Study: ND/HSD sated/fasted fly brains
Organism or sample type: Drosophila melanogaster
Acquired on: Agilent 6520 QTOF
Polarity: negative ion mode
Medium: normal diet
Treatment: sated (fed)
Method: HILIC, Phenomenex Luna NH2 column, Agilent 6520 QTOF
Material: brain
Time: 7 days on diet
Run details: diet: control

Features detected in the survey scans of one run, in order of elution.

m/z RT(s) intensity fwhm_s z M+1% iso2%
134.972 2161 8.7e2 15 - - -
352.857 2162 1.0e3 37 - - -
152.931 2162 7.7e2 11 - - -
293.891 2162 6.7e2 9 - - -
214.912 2163 7.3e2 10 - - -
311.905 2163 6.8e2 23 - - -
212.074 2164 7.3e2 46 - - -
311.903 2164 6.8e2 11 - - -
233.924 2165 1.7e3 85 - - -
138.938 2165 7.7e2 15 - - -
358.877 2165 6.7e2 7 - - -
192.902 2166 1.4e3 82 - - -
476.835 2166 1.2e3 12 - - -
98.952 2166 8.6e2 42 - - -
310.901 2167 1.6e3 70 - - -
235.178 2167 7.6e2 10 - - -
398.862 2168 1.2e3 40 1 32 -
356.991 2168 8.3e2 61 - - -
253.019 2168 8.1e2 78 - - -
209.068 2168 6.7e2 20 - - -
370.867 2169 9.5e2 39 - - -
176.929 2169 8.4e2 22 - - -
274.878 2170 8.5e2 17 - - -
208.068 2171 1.5e3 5 - - -
235.181 2171 9.3e2 18 - - -
150.937 2171 8.9e2 28 - - -
314.898 2171 6.9e2 17 - - -
209.934 2171 6.8e2 21 - - -
247.047 2172 1.3e3 15 - - -
259.920 2173 7.6e2 16 - - -
138.942 2173 7.6e2 10 - - -
141.016 2174 8.5e2 25 - - -
338.897 2175 1.6e3 121 - - -
176.930 2175 8.7e2 21 - - -
176.982 2175 7.4e2 25 - - -
152.932 2176 9.8e2 15 - - -
261.058 2177 6.7e2 36 - - -
171.138 2179 1.5e3 72 - - -
435.079 2180 6.9e2 9 - - -
247.045 2181 1.3e3 7 - - -
318.885 2181 7.6e2 56 - - -
272.878 2181 6.8e2 12 - - -
254.904 2181 6.6e2 12 - - -
205.159 2182 7.4e2 27 - - -
209.067 2185 8.9e2 17 - - -
1034.987 2185 7.1e2 28 - - -
233.045 2189 1.5e3 50 - - -
338.894 2191 1.4e3 22 - - -
257.922 2191 6.8e2 20 - - -
138.938 2192 8.5e2 15 - - -
247.050 2193 1.3e3 15 - - -
177.038 2193 9.2e2 25 - - -
212.913 2193 7.5e2 26 - - -
352.856 2194 1.1e3 38 - - -
141.015 2194 1.0e3 15 - - -
259.919 2194 7.7e2 16 - - -
364.888 2194 7.2e2 50 - - -
141.018 2195 8.3e2 16 - - -
293.892 2195 6.7e2 27 - - -
1015.984 2196 1.2e3 44 - - -
261.060 2196 1.2e3 7 - - -
311.906 2197 7.0e2 21 - - -
176.927 2199 9.4e2 13 - - -
134.973 2203 7.2e2 18 - - -
129.090 2209 7.2e2 8 - - -
233.046 2210 1.5e3 16 - - -
174.058 2212 6.7e2 14 - - -
257.922 2214 8.1e2 8 - - -
